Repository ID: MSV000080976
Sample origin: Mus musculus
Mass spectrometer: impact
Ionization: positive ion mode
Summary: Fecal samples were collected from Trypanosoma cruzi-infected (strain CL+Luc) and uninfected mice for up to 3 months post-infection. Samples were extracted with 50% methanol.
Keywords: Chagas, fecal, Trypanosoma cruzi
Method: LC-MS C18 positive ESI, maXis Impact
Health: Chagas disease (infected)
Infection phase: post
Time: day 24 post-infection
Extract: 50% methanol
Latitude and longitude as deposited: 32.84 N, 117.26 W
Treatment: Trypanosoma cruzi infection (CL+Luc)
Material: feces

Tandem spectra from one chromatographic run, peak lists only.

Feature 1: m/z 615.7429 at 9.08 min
# Product m/z, rel_int
615.7409, 999
447.2905, 190
389.2520, 146
505.3359, 128
117.0961, 125
563.3754, 92
175.1369, 91
313.2013, 70
233.1762, 68
349.1840, 67

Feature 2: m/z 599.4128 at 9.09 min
# Product m/z, rel_int
389.2536, 999
447.2946, 988
117.0958, 862
505.3347, 804
595.3647, 599
157.1270, 543
175.1380, 543
563.3742, 511
305.1588, 476
133.0911, 449

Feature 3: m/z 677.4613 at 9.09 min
# Product m/z, rel_int
117.0957, 999
133.0901, 787
99.0862, 640
175.1366, 607
177.1169, 499
89.0648, 450
115.0792, 389
674.4386, 377
87.0496, 343
447.2880, 329

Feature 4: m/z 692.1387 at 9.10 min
# Product m/z, rel_int
117.0955, 999
175.1368, 750
115.0805, 669
447.2948, 591
133.0906, 577
689.1089, 559
389.2551, 542
688.7779, 506
233.1789, 469
505.3373, 465

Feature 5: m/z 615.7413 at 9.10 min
# Product m/z, rel_int
615.7406, 999
389.2518, 169
117.0958, 152
447.2914, 149
505.3328, 122
349.1853, 103
563.3734, 87
133.0900, 86
331.2148, 81
581.3531, 75

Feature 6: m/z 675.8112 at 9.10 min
# Product m/z, rel_int
117.0963, 999
133.0904, 889
175.1371, 775
674.1057, 595
89.0648, 481
673.4341, 455
673.7662, 453
157.1254, 429
177.1164, 407
505.3341, 399

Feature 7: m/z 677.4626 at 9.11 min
# Product m/z, rel_int
117.0966, 999
133.0907, 761
175.1369, 676
99.0861, 543
177.1172, 534
233.1776, 527
447.2943, 524
87.0493, 519
89.0657, 513
115.0791, 453

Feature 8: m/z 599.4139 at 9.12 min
# Product m/z, rel_int
389.2527, 999
117.0954, 900
447.2945, 810
175.1374, 650
505.3383, 596
563.3795, 594
537.3281, 445
313.1999, 427
479.2824, 425
596.0549, 388

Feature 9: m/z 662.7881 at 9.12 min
# Product m/z, rel_int
117.0956, 999
133.0903, 852
175.1360, 824
157.1275, 581
177.1165, 485
144.0811, 429
233.1781, 428
659.7648, 428
389.2498, 425
659.4280, 420

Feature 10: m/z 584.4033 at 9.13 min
# Product m/z, rel_int
301.1567, 999
299.1445, 744
447.2923, 692
505.3378, 623
117.0961, 619
175.1359, 491
389.2514, 459
551.3450, 427
563.3777, 378
133.0907, 375

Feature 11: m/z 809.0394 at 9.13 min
# Product m/z, rel_int
809.0383, 999
117.0959, 90
175.1368, 69
447.2935, 62
389.2543, 55
505.3347, 53
723.4501, 47
549.3243, 41
186.1267, 41
607.3683, 40

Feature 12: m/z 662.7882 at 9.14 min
# Product m/z, rel_int
117.0960, 999
133.0907, 777
175.1367, 612
447.2921, 576
99.0856, 431
389.2562, 406
233.1783, 405
659.4316, 399
659.7657, 383
177.1163, 367

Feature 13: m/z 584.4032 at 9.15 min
# Product m/z, rel_int
447.2955, 999
299.1422, 870
389.2528, 722
301.1589, 598
117.0962, 553
505.3373, 529
175.1370, 490
133.0888, 471
432.2730, 375
313.2011, 346

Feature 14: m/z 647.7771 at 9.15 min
# Product m/z, rel_int
117.0965, 999
175.1370, 942
645.0862, 876
644.7587, 865
133.0903, 838
115.0814, 652
447.2892, 593
389.2531, 519
99.0865, 460
157.1263, 422

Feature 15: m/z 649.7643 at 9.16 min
# Product m/z, rel_int
649.7632, 999
133.0902, 123
117.0958, 113
505.3302, 83
389.2520, 76
647.0715, 71
447.2945, 69
99.0852, 66
646.7426, 61
391.2338, 59

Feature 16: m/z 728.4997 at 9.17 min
# Product m/z, rel_int
728.4993, 999
447.2943, 85
505.3355, 77
389.2536, 76
117.0961, 72
563.3782, 69
621.4175, 58
175.1370, 50
679.4591, 45
186.1283, 39

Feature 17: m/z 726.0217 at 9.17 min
# Product m/z, rel_int
117.0960, 999
447.2951, 819
175.1372, 762
505.3364, 753
389.2529, 596
563.3765, 518
621.4188, 429
233.1777, 415
679.4622, 393
186.1280, 384

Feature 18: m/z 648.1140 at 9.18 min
# Product m/z, rel_int
117.0957, 999
175.1366, 750
389.2496, 662
447.2942, 580
133.0900, 531
99.0860, 476
233.1769, 451
505.3355, 413
313.2021, 400
157.1261, 395

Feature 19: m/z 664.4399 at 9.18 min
# Product m/z, rel_int
664.4395, 999
447.2940, 148
117.0964, 127
389.2520, 114
505.3349, 103
563.3763, 97
621.4184, 84
175.1366, 80
133.0905, 78
491.3016, 59

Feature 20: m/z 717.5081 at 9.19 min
# Product m/z, rel_int
117.0956, 999
447.2936, 883
175.1372, 736
389.2530, 640
563.3790, 512
505.3361, 485
233.1780, 462
115.0797, 361
621.4224, 329
108.0909, 325

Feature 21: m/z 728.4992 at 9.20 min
# Product m/z, rel_int
728.4984, 999
447.2938, 81
117.0961, 75
505.3347, 71
563.3757, 65
389.2517, 62
621.4164, 53
175.1367, 41
679.4595, 40
157.1085, 30

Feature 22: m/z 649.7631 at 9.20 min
# Product m/z, rel_int
649.7636, 999
447.2934, 133
117.0962, 125
389.2534, 104
563.3757, 96
505.3339, 83
175.1357, 72
621.4146, 57
567.3363, 57
393.2104, 52

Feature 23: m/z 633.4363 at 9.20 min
# Product m/z, rel_int
117.0954, 999
447.2924, 924
389.2518, 857
133.0914, 845
175.1376, 825
563.3749, 795
505.3315, 685
631.9019, 579
630.4170, 541
99.0859, 538

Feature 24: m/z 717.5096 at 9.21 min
# Product m/z, rel_int
117.0962, 999
175.1376, 805
505.3344, 580
447.2946, 538
389.2516, 488
621.4185, 473
713.8052, 452
714.1394, 423
233.1778, 346
563.3749, 344

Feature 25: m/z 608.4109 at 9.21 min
# Product m/z, rel_int
605.7342, 999
605.4012, 941
606.0743, 582
117.0962, 517
447.2968, 489
175.1367, 464
389.2522, 356
505.3343, 303
87.0491, 241
331.2096, 212

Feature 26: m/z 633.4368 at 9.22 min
# Product m/z, rel_int
447.2906, 999
117.0963, 848
505.3342, 769
389.2519, 758
133.0908, 657
563.3707, 586
175.1368, 550
631.9121, 469
87.0500, 417
621.4155, 415

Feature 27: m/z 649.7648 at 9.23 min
# Product m/z, rel_int
649.7651, 999
505.3372, 159
389.2535, 159
117.0961, 130
447.2947, 125
563.3771, 94
175.1374, 88
393.2111, 84
621.4178, 81
625.3766, 64

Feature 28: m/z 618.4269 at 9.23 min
# Product m/z, rel_int
117.0965, 999
389.2503, 770
175.1360, 747
447.2947, 586
133.0900, 523
505.3366, 491
615.3973, 446
89.0661, 434
563.3746, 434
233.1770, 406

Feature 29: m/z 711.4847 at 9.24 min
# Product m/z, rel_int
117.0954, 999
175.1384, 795
708.1287, 666
133.0902, 625
708.4617, 612
157.1272, 453
115.0800, 391
233.1783, 388
177.1167, 365
99.0864, 363

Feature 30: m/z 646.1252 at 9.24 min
# Product m/z, rel_int
644.0851, 999
644.4175, 843
447.2934, 345
117.0960, 326
175.1367, 235
389.2508, 225
505.3362, 223
563.3771, 190
621.4199, 169
620.4138, 160
